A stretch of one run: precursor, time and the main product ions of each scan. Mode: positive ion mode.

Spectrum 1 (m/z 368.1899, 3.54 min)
81.070 [7] 95.086 [9] 126.022 [7] 209.136 [7] 245.121 [7] 287.205 [9] 333.216 [6] 350.185 [8] 351.237 [10] 368.189 [100]

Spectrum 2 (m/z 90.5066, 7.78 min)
57.935 [14] 59.931 [6] 72.937 [21] 84.946 [7] 87.004 [34] 88.004 [100] 89.002 [44]

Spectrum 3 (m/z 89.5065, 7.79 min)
57.935 [10] 72.937 [46] 74.998 [4] 77.999 [6] 84.946 [5] 87.004 [100] 88.004 [71]

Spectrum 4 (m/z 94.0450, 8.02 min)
53.940 [5] 71.029 [100] 72.028 [13] 80.035 [33] 81.033 [6]

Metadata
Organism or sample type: Mus musculus
Instrument: Q-Exactive
Preparation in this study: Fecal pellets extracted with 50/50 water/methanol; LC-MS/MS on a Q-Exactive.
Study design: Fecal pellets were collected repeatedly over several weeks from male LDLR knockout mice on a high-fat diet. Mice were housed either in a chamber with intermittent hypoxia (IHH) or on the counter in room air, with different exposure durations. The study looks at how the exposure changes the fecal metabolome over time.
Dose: 4 weeks
Extract: 50/50 water/methanol
Latitude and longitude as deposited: 32.84 N, 117.26 W
Treatment: intermittent hypoxia (IHH)
Cage: 10
Genotype: LDLR knockout
Setting: In chamber
Material: feces
Medium: high-fat diet
Time: collection 2
Title: Mouse Fecal Metabolites
Accession: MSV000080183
